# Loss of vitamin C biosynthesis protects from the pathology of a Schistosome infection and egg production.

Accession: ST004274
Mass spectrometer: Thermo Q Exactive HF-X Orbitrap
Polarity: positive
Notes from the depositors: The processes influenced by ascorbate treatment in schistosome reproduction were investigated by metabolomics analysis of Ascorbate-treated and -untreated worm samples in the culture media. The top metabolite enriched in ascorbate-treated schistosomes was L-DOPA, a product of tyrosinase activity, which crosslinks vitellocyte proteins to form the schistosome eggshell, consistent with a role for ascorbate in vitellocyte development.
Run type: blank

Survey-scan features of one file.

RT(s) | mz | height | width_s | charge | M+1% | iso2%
298 | 120.084 | 3.7e5 | 10 | - | - | -
298 | 429.087 | 3.7e5 | 15 | - | - | -
298 | 252.170 | 2.5e5 | 33 | - | - | -
298 | 119.068 | 2.5e5 | 14 | - | - | -
298 | 225.407 | 2.2e5 | 10 | - | - | -
298 | 279.133 | 2.0e5 | 9 | - | - | -
298 | 721.505 | 1.8e5 | 30 | - | - | -
298 | 105.070 | 1.8e5 | 18 | - | - | -
298 | 404.183 | 1.6e5 | 11 | - | - | -
298 | 208.918 | 1.5e5 | 9 | - | - | -
298 | 120.065 | 1.2e5 | 10 | - | - | -
298 | 172.115 | 1.2e5 | 27 | - | - | -
298 | 295.102 | 1.1e5 | 37 | - | - | -
300 | 144.080 | 1.1e6 | 13 | 1 | 10 | -
300 | 132.073 | 4.3e5 | 14 | - | - | -
300 | 129.102 | 4.3e5 | 16 | - | - | -
300 | 190.086 | 3.0e5 | 10 | - | - | -
300 | 458.346 | 1.8e5 | 16 | - | - | -
300 | 369.111 | 1.3e5 | 15 | - | - | -
300 | 82.052 | 1.3e5 | 55 | - | - | -
300 | 207.993 | 1.2e5 | 7 | - | - | -
300 | 335.127 | 1.2e5 | 10 | - | - | -
300 | 405.198 | 1.1e5 | 11 | - | - | -
300 | 86.081 | 1.0e5 | 13 | - | - | -
301 | 91.054 | 1.1e6 | 14 | - | - | -
301 | 149.059 | 5.3e5 | 11 | - | - | -
301 | 168.090 | 3.0e5 | 9 | - | - | -
301 | 167.083 | 2.9e5 | 16 | - | - | -
301 | 204.042 | 2.6e5 | 6 | - | - | -
301 | 102.046 | 2.5e5 | 15 | - | - | -
301 | 268.126 | 2.3e5 | 9 | - | - | -
301 | 209.068 | 1.2e5 | 8 | - | - | -
301 | 235.080 | 1.0e5 | 9 | - | - | -
301 | 77.847 | 1.0e5 | 19 | - | - | -
302 | 107.049 | 1.1e6 | 13 | - | - | -
302 | 131.049 | 9.1e5 | 15 | - | - | -
302 | 112.050 | 5.6e5 | 13 | - | - | -
302 | 207.112 | 4.2e5 | 13 | - | - | -
302 | 93.070 | 3.0e5 | 9 | - | - | -
302 | 402.125 | 2.6e5 | 9 | - | - | -
302 | 136.021 | 2.4e5 | 21 | - | - | -
302 | 226.082 | 2.1e5 | 17 | - | - | -
302 | 139.914 | 1.6e5 | 11 | - | - | -
302 | 131.118 | 1.5e5 | 21 | - | - | -
302 | 77.824 | 1.3e5 | 13 | - | - | -
302 | 372.100 | 1.3e5 | 31 | - | - | -
302 | 77.870 | 1.1e5 | 15 | - | - | -
302 | 301.041 | 8.4e4 | 11 | - | - | -
303 | 246.144 | 7.5e5 | 10 | - | - | -
303 | 112.050 | 5.2e5 | 10 | - | - | -
303 | 225.405 | 2.9e5 | 9 | - | - | -
303 | 120.966 | 2.9e5 | 22 | - | - | -
303 | 239.098 | 2.3e5 | 8 | - | - | -
303 | 264.054 | 1.4e5 | 13 | - | - | -
303 | 120.091 | 1.3e5 | 13 | - | - | -
303 | 502.372 | 1.3e5 | 19 | - | - | -
303 | 166.651 | 9.7e4 | 13 | - | - | -
304 | 199.001 | 8.6e5 | 28 | - | - | -
304 | 164.091 | 3.9e5 | 9 | - | - | -
304 | 146.081 | 2.2e5 | 30 | - | - | -
304 | 119.073 | 2.1e5 | 13 | - | - | -
304 | 258.073 | 1.9e5 | 10 | - | - | -
304 | 119.083 | 1.3e5 | 17 | - | - | -
304 | 468.998 | 1.1e5 | 11 | - | - | -
304 | 282.026 | 1.1e5 | 8 | - | - | -
305 | 194.117 | 3.7e5 | 61 | - | - | -
305 | 123.940 | 2.8e5 | 19 | - | - | -
305 | 269.160 | 1.6e5 | 18 | - | - | -
305 | 289.102 | 1.3e5 | 10 | - | - | -
306 | 220.117 | 1.1e6 | 10 | - | - | -
306 | 104.107 | 6.3e5 | 39 | - | - | -
306 | 107.966 | 5.4e5 | 16 | - | - | -
306 | 183.061 | 3.1e5 | 7 | - | - | -
306 | 144.102 | 2.2e5 | 15 | - | - | -
306 | 384.020 | 2.2e5 | 19 | - | - | -
306 | 225.029 | 1.4e5 | 14 | - | - | -
308 | 76.076 | 2.3e5 | 10 | - | - | -
308 | 365.170 | 2.0e5 | 11 | - | - | -
308 | 248.058 | 1.9e5 | 38 | - | - | -
308 | 300.472 | 1.7e5 | 13 | - | - | -
308 | 293.077 | 1.5e5 | 16 | - | - | -
308 | 261.134 | 1.1e5 | 7 | - | - | -
309 | 368.046 | 1.9e5 | 21 | - | - | -
309 | 447.115 | 1.2e5 | 5 | - | - | -
309 | 185.021 | 1.1e5 | 9 | - | - | -
310 | 118.083 | 6.2e5 | 10 | - | - | -
310 | 242.099 | 5.1e5 | 11 | - | - | -
310 | 221.084 | 1.8e5 | 39 | - | - | -
310 | 136.940 | 1.7e5 | 40 | - | - | -
310 | 369.120 | 1.0e5 | 6 | - | - | -
311 | 205.118 | 5.9e5 | 17 | - | - | -
311 | 105.042 | 4.3e5 | 42 | - | - | -
311 | 436.184 | 1.5e5 | 13 | - | - | -
311 | 144.927 | 1.3e5 | 10 | - | - | -
311 | 362.029 | 1.0e5 | 6 | - | - | -
312 | 132.074 | 1.5e6 | 10 | - | - | -
312 | 204.994 | 1.4e6 | 52 | - | - | -
312 | 199.038 | 2.9e5 | 15 | - | - | -
312 | 315.165 | 2.0e5 | 7 | - | - | -
312 | 277.100 | 1.8e5 | 8 | - | - | -
